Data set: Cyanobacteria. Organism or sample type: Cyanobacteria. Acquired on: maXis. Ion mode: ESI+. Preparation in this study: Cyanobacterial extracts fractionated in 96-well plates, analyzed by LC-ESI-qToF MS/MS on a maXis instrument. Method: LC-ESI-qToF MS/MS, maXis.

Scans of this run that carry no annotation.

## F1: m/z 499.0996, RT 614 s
m/z | norm. int.
:--- | :---
158.960 | 65
167.106 | 64
173.126 | 62
176.073 | 65
184.891 | 76
195.123 | 62
203.099 | 67
204.104 | 71
226.950 | 999
227.953 | 67
257.082 | 69
265.956 | 69
268.102 | 72
279.051 | 77
315.187 | 126
362.925 | 152
366.120 | 69
373.120 | 62
411.153 | 65
413.154 | 64
413.263 | 71
417.228 | 86
418.229 | 76
429.298 | 67
433.221 | 64
434.290 | 60
439.330 | 64
455.319 | 74
464.319 | 64
496.323 | 72
496.411 | 62
496.567 | 124
496.846 | 65
497.231 | 60
497.333 | 114
497.529 | 74

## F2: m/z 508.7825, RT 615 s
m/z | norm. int.
:--- | :---
127.035 | 671
157.080 | 843
172.062 | 546
184.891 | 687
214.117 | 702
240.106 | 624
253.179 | 656
265.966 | 999
270.312 | 640
316.799 | 546
329.977 | 546
333.198 | 562
364.762 | 765
371.166 | 421
381.183 | 484
417.245 | 765
427.273 | 671
428.289 | 734
439.289 | 578
441.293 | 718
442.845 | 593
443.264 | 593
461.332 | 796
469.807 | 827
471.102 | 687
485.798 | 546
489.815 | 546
492.544 | 765
493.556 | 593
499.346 | 702
505.331 | 781
506.271 | 562
506.343 | 640

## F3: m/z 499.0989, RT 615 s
m/z | norm. int.
:--- | :---
48.053 | 130
90.976 | 125
141.954 | 81
158.962 | 108
187.144 | 99
191.100 | 88
224.944 | 77
226.950 | 999
227.950 | 81
235.049 | 88
252.876 | 88
273.179 | 103
275.162 | 114
294.937 | 261
295.018 | 81
307.215 | 79
315.193 | 156
320.859 | 79
331.265 | 83
362.931 | 68
425.319 | 81
427.299 | 103
428.280 | 86
429.288 | 114
431.916 | 81
434.291 | 99
435.166 | 99
438.210 | 83
455.295 | 86
456.354 | 97
461.195 | 92
463.784 | 99
496.434 | 123
496.572 | 77
497.233 | 86
497.302 | 134

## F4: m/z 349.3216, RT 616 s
m/z | norm. int.
:--- | :---
221.073 | 999
238.903 | 791
275.110 | 937
287.207 | 916
302.251 | 916
347.167 | 500
347.251 | 749

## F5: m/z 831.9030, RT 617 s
m/z | norm. int.
:--- | :---
158.959 | 57
159.117 | 75
175.030 | 63
207.098 | 63
212.081 | 66
226.950 | 67
233.159 | 67
265.960 | 57
285.194 | 59
289.907 | 61
312.195 | 58
315.150 | 59
332.908 | 58
353.100 | 67
377.256 | 70
413.268 | 186
414.269 | 82
425.268 | 59
425.488 | 58
427.281 | 999
428.286 | 270
429.286 | 214
430.917 | 111
440.220 | 54
441.294 | 58
444.900 | 62
469.308 | 57
480.564 | 67
583.413 | 70
586.435 | 54
612.427 | 58
697.077 | 71
748.612 | 55
805.571 | 55
817.560 | 94
828.577 | 57

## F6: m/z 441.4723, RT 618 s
m/z | norm. int.
:--- | :---
90.995 | 139
109.099 | 90
137.099 | 118
175.950 | 90
224.971 | 121
238.912 | 108
239.069 | 98
245.237 | 113
263.975 | 118
275.102 | 95
275.150 | 95
297.295 | 144
306.896 | 128
307.228 | 203
307.895 | 110
315.154 | 182
316.163 | 113
333.231 | 90
362.725 | 110
370.244 | 103
371.176 | 128
372.164 | 144
373.113 | 118
373.157 | 100
376.239 | 82
377.233 | 98
379.226 | 98
394.326 | 126
403.202 | 92
415.764 | 95
438.238 | 69
439.148 | 100
439.281 | 999
439.509 | 123

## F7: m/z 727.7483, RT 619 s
m/z | norm. int.
:--- | :---
177.087 | 295
184.892 | 310
215.105 | 386
217.203 | 439
226.947 | 598
231.092 | 394
245.137 | 318
252.874 | 447
259.122 | 288
294.940 | 303
303.184 | 295
307.229 | 999
308.229 | 439
320.875 | 341
343.239 | 288
348.178 | 348
367.149 | 303
372.164 | 318
400.279 | 386
403.214 | 288
412.929 | 288
418.963 | 341
427.281 | 507
433.314 | 295
434.885 | 288
442.335 | 416
458.981 | 303
462.851 | 484
475.336 | 318
498.889 | 288
657.356 | 431
658.607 | 288
685.438 | 371
712.746 | 288
723.496 | 303
725.672 | 303

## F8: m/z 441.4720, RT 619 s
m/z | norm. int.
:--- | :---
107.084 | 109
156.981 | 76
158.080 | 84
171.004 | 105
175.140 | 82
226.949 | 71
253.107 | 105
260.890 | 109
270.082 | 109
271.151 | 78
281.326 | 86
291.349 | 84
295.189 | 88
303.963 | 76
306.898 | 86
307.225 | 92
308.906 | 88
315.151 | 109
317.285 | 111
325.180 | 94
328.187 | 71
346.859 | 103
353.129 | 94
356.390 | 76
368.813 | 86
375.218 | 111
393.054 | 86
395.290 | 84
396.874 | 109
411.312 | 97
425.434 | 78
432.381 | 90
438.237 | 138
439.282 | 999
439.336 | 84
439.373 | 71

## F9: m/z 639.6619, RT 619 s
m/z | norm. int.
:--- | :---
194.130 | 684
226.953 | 605
230.925 | 474
245.112 | 644
255.245 | 671
276.163 | 592
283.267 | 999
300.967 | 565
326.028 | 868
335.042 | 500
347.803 | 579
354.851 | 552
362.929 | 631
367.259 | 513
371.155 | 513
383.172 | 513
399.188 | 526
414.267 | 474
436.936 | 605
437.860 | 605
438.860 | 487
465.770 | 605
475.955 | 552
476.411 | 605
479.352 | 565
566.911 | 618
568.912 | 579
569.308 | 854
571.230 | 631
572.925 | 513
591.185 | 513
597.019 | 513
606.885 | 565
619.622 | 513
636.385 | 631
637.466 | 579

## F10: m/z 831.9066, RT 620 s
m/z | norm. int.
:--- | :---
185.127 | 70
191.098 | 82
215.140 | 77
215.178 | 82
226.950 | 160
253.062 | 73
271.882 | 67
294.062 | 75
301.145 | 82
310.825 | 67
326.268 | 87
388.852 | 83
413.267 | 186
414.270 | 119
427.281 | 999
427.871 | 83
428.287 | 341
429.250 | 109
434.992 | 69
439.281 | 134
439.352 | 85
441.294 | 251
442.294 | 96
447.249 | 69
447.908 | 91
469.268 | 80
513.329 | 82
550.773 | 69
615.394 | 82
629.917 | 73
640.538 | 83
661.453 | 82
692.854 | 106
787.259 | 70
814.557 | 75
829.645 | 103

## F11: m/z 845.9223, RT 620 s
m/z | norm. int.
:--- | :---
135.000 | 56
171.007 | 50
197.155 | 58
226.952 | 80
227.959 | 54
238.902 | 49
256.964 | 45
355.222 | 50
413.272 | 46
423.069 | 52
424.482 | 61
427.281 | 804
428.286 | 122
429.289 | 68
437.298 | 56
438.276 | 48
439.279 | 233
440.281 | 74
441.297 | 999
441.933 | 48
442.305 | 298
442.414 | 49
474.923 | 59
476.307 | 48
498.915 | 54
503.249 | 78
565.250 | 77
579.784 | 51
599.404 | 52
619.551 | 59
620.538 | 49
634.910 | 55
662.820 | 61
795.426 | 51
814.495 | 46
814.552 | 60

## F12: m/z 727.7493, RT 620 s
m/z | norm. int.
:--- | :---
122.105 | 108
153.096 | 152
175.135 | 99
193.125 | 115
200.953 | 97
247.166 | 92
247.228 | 92
252.869 | 108
307.224 | 999
308.232 | 219
315.045 | 125
320.857 | 99
321.142 | 106
325.230 | 104
333.227 | 99
369.214 | 148
375.214 | 106
385.181 | 132
387.187 | 125
440.307 | 106
441.292 | 365
442.290 | 136
457.362 | 99
473.324 | 108
476.429 | 102
479.426 | 95
483.263 | 97
575.332 | 99
657.368 | 122
657.447 | 108
659.280 | 95
670.459 | 102
685.435 | 383
704.450 | 95
725.535 | 97
725.888 | 108

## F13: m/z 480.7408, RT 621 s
m/z | norm. int.
:--- | :---
135.997 | 44
175.955 | 43
183.172 | 41
217.103 | 43
241.181 | 45
256.302 | 73
259.055 | 43
275.176 | 49
295.138 | 47
315.156 | 57
379.261 | 41
393.118 | 41
395.235 | 45
413.224 | 41
413.269 | 173
439.283 | 263
440.282 | 54
441.299 | 999
442.298 | 291
443.300 | 60
466.381 | 42
477.059 | 42
478.272 | 121
478.783 | 41

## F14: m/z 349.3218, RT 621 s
m/z | norm. int.
:--- | :---
135.080 | 289
160.135 | 214
161.134 | 260
162.133 | 242
179.142 | 312
203.182 | 237
209.159 | 248
218.165 | 248
221.991 | 260
249.190 | 237
255.213 | 237
287.156 | 162
301.040 | 231
301.254 | 485
302.266 | 312
305.214 | 248
311.275 | 237
347.165 | 214
347.212 | 242
347.297 | 999

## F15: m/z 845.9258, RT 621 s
m/z | norm. int.
:--- | :---
135.001 | 63
158.972 | 45
207.100 | 62
226.953 | 80
264.923 | 43
298.855 | 43
301.144 | 44
302.142 | 49
315.153 | 68
317.895 | 56
330.173 | 43
346.250 | 56
371.156 | 48
387.101 | 44
424.491 | 55
427.285 | 902
428.286 | 212
429.285 | 59
430.308 | 47
431.298 | 43
439.280 | 105
441.298 | 999
442.303 | 433
444.254 | 45
465.350 | 55
487.331 | 58
502.005 | 64
503.241 | 68
541.174 | 50
585.389 | 59
619.519 | 51
708.809 | 51
787.875 | 49
842.567 | 44
843.499 | 99
843.557 | 50

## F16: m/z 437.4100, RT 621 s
m/z | norm. int.
:--- | :---
107.058 | 745
199.784 | 781
232.094 | 726
300.970 | 563
315.159 | 853
320.868 | 853
367.190 | 617
368.114 | 817
370.282 | 962
395.286 | 999
403.318 | 745
434.250 | 890
434.286 | 799
434.354 | 690
435.276 | 835
435.354 | 817

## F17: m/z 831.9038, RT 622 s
m/z | norm. int.
:--- | :---
145.101 | 62
158.963 | 99
193.083 | 47
197.124 | 55
205.119 | 59
226.951 | 107
252.879 | 51
288.929 | 47
301.160 | 55
317.129 | 47
333.962 | 48
360.882 | 47
362.923 | 87
363.210 | 52
411.123 | 47
413.265 | 190
413.321 | 54
414.268 | 47
415.279 | 56
417.304 | 55
424.495 | 47
427.004 | 57
427.283 | 999
428.285 | 323
429.283 | 122
431.324 | 54
437.186 | 50
439.283 | 73
441.296 | 311
442.304 | 76
499.319 | 56
535.270 | 53
645.478 | 57
677.087 | 48
803.539 | 84
817.577 | 48

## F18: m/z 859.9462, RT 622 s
m/z | norm. int.
:--- | :---
226.951 | 58
439.281 | 167
441.297 | 999
442.302 | 258
443.255 | 47
443.300 | 52
457.279 | 45

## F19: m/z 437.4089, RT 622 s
m/z | norm. int.
:--- | :---
154.011 | 493
185.891 | 653
218.919 | 493
228.967 | 653
232.977 | 493
242.295 | 560
252.879 | 639
253.861 | 546
303.884 | 573
349.178 | 533
371.164 | 520
372.168 | 573
380.261 | 506
434.292 | 999
434.740 | 666
435.229 | 680
435.316 | 533

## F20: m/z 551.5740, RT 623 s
m/z | norm. int.
:--- | :---
122.097 | 505
149.017 | 536
199.095 | 484
211.077 | 515
226.254 | 515
234.163 | 400
250.005 | 400
263.164 | 379
269.208 | 368
282.306 | 484
299.354 | 379
301.209 | 631
310.826 | 431
311.314 | 505
347.002 | 568
348.197 | 389
356.131 | 442
361.158 | 410
383.126 | 431
417.136 | 452
465.251 | 252
477.272 | 400
481.265 | 999
482.262 | 294
485.300 | 368
519.833 | 547
549.337 | 379
549.405 | 515
549.496 | 400
549.776 | 420

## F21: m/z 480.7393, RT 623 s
m/z | norm. int.
:--- | :---
242.286 | 47
256.305 | 52
315.156 | 54
391.227 | 201
392.229 | 54
417.273 | 76
432.300 | 235
439.281 | 240
440.279 | 97
441.296 | 999
442.300 | 322
443.304 | 54
478.321 | 44

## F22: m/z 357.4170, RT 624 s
m/z | norm. int.
:--- | :---
109.101 | 708
148.079 | 738
149.129 | 600
150.086 | 553
151.060 | 553
220.931 | 615
253.224 | 615
256.114 | 569
285.238 | 584
302.966 | 999
355.211 | 969
355.245 | 615
355.285 | 892
355.369 | 538

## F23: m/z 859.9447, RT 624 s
m/z | norm. int.
:--- | :---
226.951 | 77
422.898 | 41
439.280 | 225
440.281 | 85
441.296 | 999
442.300 | 397
444.250 | 41
455.309 | 48
459.276 | 50
459.310 | 53
857.479 | 46

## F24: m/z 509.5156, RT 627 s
m/z | norm. int.
:--- | :---
133.110 | 85
165.121 | 45
166.097 | 54
171.065 | 45
185.889 | 52
200.108 | 52
208.972 | 54
226.945 | 56
256.264 | 51
256.302 | 62
259.123 | 55
260.881 | 48
270.312 | 45
284.327 | 45
287.110 | 57
327.201 | 55
344.147 | 45
362.941 | 51
374.891 | 44
376.890 | 48
377.210 | 48
381.761 | 58
425.174 | 44
439.283 | 80
441.299 | 999
441.383 | 61
442.297 | 315
443.299 | 65
444.304 | 47
462.308 | 50
467.229 | 51
470.723 | 45
471.101 | 78
506.324 | 52
507.330 | 248
507.799 | 116

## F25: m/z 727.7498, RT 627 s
m/z | norm. int.
:--- | :---
135.001 | 54
158.962 | 127
176.156 | 82
184.887 | 59
189.128 | 53
203.075 | 59
217.068 | 56
226.059 | 53
226.957 | 106
226.985 | 63
236.151 | 60
252.873 | 67
289.901 | 60
305.180 | 61
305.284 | 82
307.223 | 999
308.225 | 257
309.231 | 57
311.188 | 53
320.281 | 65
345.230 | 68
411.249 | 57
427.288 | 61
430.929 | 65
431.171 | 61
441.298 | 460
442.299 | 282
472.901 | 56
512.294 | 54
537.911 | 67
555.487 | 68
620.307 | 57
657.365 | 57
685.437 | 103
725.349 | 59
726.046 | 53

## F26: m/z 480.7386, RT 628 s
m/z | norm. int.
:--- | :---
439.280 | 88
441.297 | 999
442.300 | 279
443.304 | 50

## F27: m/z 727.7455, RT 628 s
m/z | norm. int.
:--- | :---
226.950 | 59
307.223 | 999
308.226 | 206
309.232 | 84
315.156 | 43
441.298 | 237
442.298 | 137
443.306 | 42
592.805 | 48
724.623 | 48
725.483 | 44

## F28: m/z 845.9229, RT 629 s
m/z | norm. int.
:--- | :---
158.962 | 54
226.947 | 97
315.155 | 41
427.281 | 999
428.286 | 225
429.286 | 44
439.280 | 82
441.296 | 653
442.302 | 266
843.528 | 46

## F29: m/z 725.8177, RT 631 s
m/z | norm. int.
:--- | :---
226.948 | 55
305.174 | 64
307.225 | 999
308.230 | 209
362.921 | 47
386.964 | 54
441.296 | 324
442.299 | 179
443.301 | 49
685.426 | 61
722.452 | 49
722.513 | 66
723.522 | 110

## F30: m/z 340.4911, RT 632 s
m/z | norm. int.
:--- | :---
134.997 | 999
173.087 | 442
213.158 | 696
214.050 | 696
229.947 | 506

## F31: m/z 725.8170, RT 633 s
m/z | norm. int.
:--- | :---
226.952 | 47
307.224 | 999
308.231 | 171
309.225 | 88
315.155 | 51
441.295 | 321
442.301 | 96
722.518 | 45
722.581 | 53

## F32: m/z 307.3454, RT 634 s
m/z | norm. int.
:--- | :---
305.157 | 999

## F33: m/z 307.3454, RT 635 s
m/z | norm. int.
:--- | :---
305.157 | 999

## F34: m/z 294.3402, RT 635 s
m/z | norm. int.
:--- | :---
48.958 | 283
90.976 | 474
112.022 | 242
114.013 | 219
125.030 | 450
126.038 | 548
126.930 | 329
128.069 | 346
142.122 | 214
149.042 | 295
150.023 | 237
154.068 | 231
158.964 | 838
160.134 | 999
161.144 | 346
168.080 | 242
185.073 | 225
189.917 | 254
210.116 | 271
217.118 | 219
226.950 | 652
235.151 | 219
274.220 | 202
278.195 | 266
279.148 | 289
292.223 | 208

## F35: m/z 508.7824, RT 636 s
m/z | norm. int.
:--- | :---
441.297 | 999
442.300 | 282
443.301 | 73

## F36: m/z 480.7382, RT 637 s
m/z | norm. int.
:--- | :---
441.298 | 999
442.300 | 249
443.303 | 64

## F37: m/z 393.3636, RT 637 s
m/z | norm. int.
:--- | :---
90.952 | 452
130.156 | 368
149.025 | 999
167.176 | 396
184.890 | 518
226.945 | 801
239.153 | 547
284.174 | 424
323.108 | 452
371.993 | 349
391.152 | 386
391.247 | 330
391.306 | 405

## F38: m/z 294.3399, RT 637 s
m/z | norm. int.
:--- | :---
99.017 | 154
112.043 | 147
124.021 | 147
125.030 | 209
140.053 | 136
142.119 | 349
149.030 | 158
158.963 | 173
160.135 | 999
222.861 | 202
226.950 | 474
292.144 | 165

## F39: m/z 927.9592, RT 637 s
m/z | norm. int.
:--- | :---
243.942 | 40
441.297 | 999
442.302 | 322
443.302 | 82
507.345 | 48
508.583 | 111
509.281 | 75
509.579 | 48
510.286 | 41
859.594 | 40
860.621 | 45

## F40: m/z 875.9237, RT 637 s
m/z | norm. int.
:--- | :---
158.967 | 43
226.953 | 89
265.965 | 61
441.295 | 154
442.297 | 110
443.322 | 54
453.300 | 82
453.860 | 47
454.293 | 47
455.274 | 52
455.313 | 144
455.500 | 75
456.273 | 53
456.320 | 43
457.272 | 999
458.273 | 421
459.273 | 172
459.345 | 47
461.339 | 42
533.252 | 45
534.258 | 46
593.274 | 112
593.982 | 43
594.288 | 50
595.277 | 43
872.582 | 76
873.573 | 49
